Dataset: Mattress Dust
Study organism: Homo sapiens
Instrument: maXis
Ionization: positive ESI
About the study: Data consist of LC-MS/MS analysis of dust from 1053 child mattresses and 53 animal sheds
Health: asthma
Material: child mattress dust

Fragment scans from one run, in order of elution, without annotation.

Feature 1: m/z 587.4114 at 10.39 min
467.3630: 3 | 587.4110: 100

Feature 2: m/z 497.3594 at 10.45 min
379.2625: 63 | 381.2752: 99 | 382.2815: 63 | 423.2918: 61 | 495.3421: 39 | 497.3561: 100

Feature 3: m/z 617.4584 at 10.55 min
617.4595: 100

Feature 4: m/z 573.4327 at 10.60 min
573.3251: 1 | 573.4325: 100

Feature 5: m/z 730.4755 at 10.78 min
133.0866: 9 | 144.0779: 4 | 166.0949: 4 | 188.1067: 4 | 210.1151: 4 | 421.2337: 5 | 728.4994: 6 | 730.4780: 100

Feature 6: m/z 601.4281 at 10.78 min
135.0444: 33 | 136.0472: 5 | 161.0654: 6 | 161.0982: 5 | 189.0554: 100 | 190.0569: 11 | 321.1472: 22 | 322.1539: 6 | 599.4573: 6 | 601.4285: 100

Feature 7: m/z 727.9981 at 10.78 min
133.0873: 60 | 134.0887: 28 | 144.0803: 100 | 155.0976: 31 | 166.0882: 56 | 177.1145: 78 | 232.1267: 36 | 463.2585: 29

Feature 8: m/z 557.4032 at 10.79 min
555.4246: 25 | 557.4018: 100

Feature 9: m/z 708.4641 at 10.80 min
133.0867: 4 | 144.0761: 5 | 166.0885: 7 | 175.0958: 3 | 177.1103: 8 | 188.1026: 3 | 221.1378: 4 | 314.2450: 4 | 331.1735: 3 | 377.2043: 4 | 463.2539: 3 | 611.3152: 3 | 708.4633: 100

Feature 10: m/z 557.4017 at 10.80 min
555.4213: 8 | 557.4024: 100

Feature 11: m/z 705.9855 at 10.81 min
133.0871: 100 | 144.0779: 74 | 166.0900: 53 | 177.1129: 74 | 188.1029: 28 | 210.1192: 30 | 309.1869: 28 | 333.1925: 28 | 377.2156: 45 | 658.3683: 32

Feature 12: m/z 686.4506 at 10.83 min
133.0877: 7 | 144.0781: 4 | 166.0890: 5 | 177.1121: 6 | 188.1015: 3 | 334.1937: 3 | 377.2105: 3 | 419.2223: 3 | 499.3530: 3 | 686.4504: 100

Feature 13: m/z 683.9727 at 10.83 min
133.0873: 93 | 144.0767: 67 | 166.0893: 75 | 175.0951: 29 | 177.1118: 100 | 188.1010: 24 | 221.1369: 36 | 289.1556: 29 | 333.1887: 27 | 377.2108: 40 | 421.2384: 23 | 499.3634: 26 | 657.3616: 25

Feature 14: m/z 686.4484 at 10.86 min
117.0897: 3 | 133.0888: 5 | 144.0761: 5 | 166.0870: 4 | 177.1102: 4 | 210.1148: 3 | 377.2149: 4 | 686.4490: 100

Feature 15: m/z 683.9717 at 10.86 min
133.0850: 90 | 144.0764: 99 | 166.0908: 37 | 177.1113: 100 | 188.0996: 33 | 210.1169: 33

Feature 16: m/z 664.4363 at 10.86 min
133.0859: 5 | 144.0776: 4 | 166.0885: 2 | 177.1134: 4 | 188.0992: 2 | 333.1821: 3 | 375.1962: 3 | 377.2145: 2 | 419.2177: 2 | 421.2410: 3 | 455.3278: 2 | 469.3454: 2 | 485.3415: 2 | 664.4358: 100

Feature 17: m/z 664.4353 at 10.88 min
117.0892: 2 | 133.0868: 3 | 144.0771: 3 | 166.0908: 3 | 177.1127: 2 | 188.1053: 2 | 232.1294: 1 | 333.1846: 2 | 377.2137: 1 | 471.3250: 2 | 485.3506: 1 | 664.4368: 100

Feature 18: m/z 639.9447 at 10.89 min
133.0862: 70 | 144.0781: 51 | 166.0884: 54 | 177.1122: 100 | 178.1190: 22 | 188.1030: 65 | 232.1338: 27 | 333.1858: 39 | 377.2145: 44 | 421.2376: 32 | 427.2942: 29 | 613.3338: 20

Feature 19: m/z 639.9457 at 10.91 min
124.0805: 30 | 133.0860: 91 | 144.0758: 100 | 166.0901: 46 | 177.1142: 88 | 178.1178: 27 | 188.1041: 61 | 210.1157: 33 | 221.1334: 39 | 333.1851: 73 | 377.2201: 46 | 421.2359: 34 | 429.2779: 24

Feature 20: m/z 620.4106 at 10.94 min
133.0862: 3 | 144.0787: 4 | 166.0886: 4 | 177.1117: 2 | 188.1034: 3 | 210.1127: 3 | 221.1410: 1 | 333.1876: 2 | 377.2132: 2 | 421.2432: 1 | 485.3396: 1 | 613.3386: 1 | 617.4435: 2 | 620.4099: 100

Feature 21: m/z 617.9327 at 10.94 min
133.0868: 74 | 144.0774: 100 | 155.1018: 38 | 166.0893: 65 | 177.1133: 81 | 188.1026: 58 | 221.1370: 74 | 333.1875: 34 | 347.1706: 24 | 375.1996: 25 | 377.2130: 57 | 421.2405: 43 | 613.3410: 32 | 615.4356: 30

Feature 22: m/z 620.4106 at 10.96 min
133.0861: 8 | 144.0771: 9 | 166.0922: 4 | 177.1131: 3 | 188.1013: 4 | 333.1867: 3 | 377.2131: 3 | 620.4093: 100

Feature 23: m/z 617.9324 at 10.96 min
133.0889: 73 | 144.0780: 88 | 166.0890: 57 | 177.1119: 100 | 188.1009: 51 | 199.0883: 40 | 333.1923: 40 | 378.2212: 40 | 421.2405: 71 | 463.2501: 33 | 616.4237: 41

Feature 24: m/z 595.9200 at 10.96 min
117.0935: 23 | 133.0858: 100 | 144.0775: 72 | 155.0968: 23 | 166.0897: 15 | 177.1113: 29 | 188.1018: 18 | 221.1366: 20 | 333.1850: 30 | 375.1960: 16 | 377.2139: 25 | 421.2471: 20 | 485.3427: 18 | 569.3076: 17

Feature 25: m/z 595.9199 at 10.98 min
133.0865: 71 | 144.0765: 44 | 166.0895: 100 | 177.1112: 83 | 210.1183: 29 | 377.2081: 24 | 421.2313: 26 | 465.2705: 24 | 471.3332: 41 | 499.3572: 24 | 569.3078: 32

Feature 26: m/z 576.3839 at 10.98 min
177.1110: 8 | 377.2095: 5 | 576.3845: 100

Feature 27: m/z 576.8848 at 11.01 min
166.0898: 4 | 177.1092: 6 | 333.1895: 4 | 569.3131: 4 | 576.8817: 100

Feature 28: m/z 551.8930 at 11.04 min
133.0860: 86 | 144.0780: 52 | 166.0896: 65 | 177.1120: 100 | 221.1364: 39 | 377.2175: 25 | 421.2443: 65 | 465.2606: 25 | 525.2755: 34

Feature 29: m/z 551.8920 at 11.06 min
133.0870: 64 | 144.0774: 45 | 177.1108: 100 | 188.1022: 50 | 221.1336: 30 | 333.1871: 23 | 375.1930: 32 | 377.2157: 58 | 421.2411: 28 | 515.3530: 25

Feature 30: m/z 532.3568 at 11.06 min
133.0870: 7 | 144.0769: 3 | 166.0883: 9 | 177.1116: 5 | 481.2618: 4 | 525.2856: 3 | 532.3564: 100

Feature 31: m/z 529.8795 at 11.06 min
133.0852: 100 | 144.0750: 85 | 166.0894: 75 | 177.1131: 94 | 188.1049: 46 | 333.1869: 48 | 421.2437: 45 | 513.3666: 49 | 525.2889: 68 | 526.2956: 46 | 527.3846: 43

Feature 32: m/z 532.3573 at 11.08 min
133.0871: 3 | 144.0747: 5 | 177.1136: 5 | 188.1012: 3 | 221.1409: 5 | 289.1590: 3 | 377.2149: 7 | 421.2399: 5 | 437.2317: 3 | 525.2812: 4 | 532.3568: 100

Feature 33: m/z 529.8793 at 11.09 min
133.0860: 100 | 144.0787: 54 | 166.0886: 39 | 177.1116: 73 | 221.1388: 33 | 289.1642: 27 | 457.3034: 26 | 525.2891: 54

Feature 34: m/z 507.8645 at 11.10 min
133.0868: 99 | 144.0763: 100 | 166.0911: 59 | 177.1105: 69 | 221.1355: 44 | 377.2090: 54 | 481.2596: 56

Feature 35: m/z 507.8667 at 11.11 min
133.0889: 93 | 144.0758: 60 | 166.0911: 41 | 177.1137: 100 | 188.1005: 40 | 377.2190: 32 | 437.2347: 37 | 481.2542: 38

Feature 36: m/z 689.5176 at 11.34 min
133.0852: 3 | 689.5172: 100

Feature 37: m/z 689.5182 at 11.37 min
687.5000: 5 | 689.5198: 100

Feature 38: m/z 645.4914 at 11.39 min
643.4810: 2 | 645.4913: 100

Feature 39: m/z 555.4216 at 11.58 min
553.3903: 4 | 555.4216: 100

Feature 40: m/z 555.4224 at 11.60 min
280.2632: 5 | 555.4214: 100

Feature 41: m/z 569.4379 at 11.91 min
383.3292: 6 | 569.4370: 100

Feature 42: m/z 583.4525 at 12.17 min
580.5078: 5 | 581.5060: 4 | 583.4537: 100

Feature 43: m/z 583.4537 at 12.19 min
580.4937: 3 | 583.4523: 100

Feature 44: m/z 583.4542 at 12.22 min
581.4999: 2 | 583.4552: 100

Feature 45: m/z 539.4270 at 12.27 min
539.4268: 100

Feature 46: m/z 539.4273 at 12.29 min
539.4269: 100

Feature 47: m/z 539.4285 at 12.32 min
539.4293: 100

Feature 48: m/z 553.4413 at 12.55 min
264.2706: 3 | 553.4412: 100

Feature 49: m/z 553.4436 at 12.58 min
553.4434: 100

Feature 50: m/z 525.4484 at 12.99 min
523.4313: 35 | 523.5946: 1 | 525.4479: 100

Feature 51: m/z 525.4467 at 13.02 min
523.4304: 46 | 525.4457: 100

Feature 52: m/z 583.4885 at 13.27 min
581.4698: 5 | 583.4872: 100

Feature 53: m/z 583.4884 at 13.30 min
581.4771: 4 | 583.4877: 100
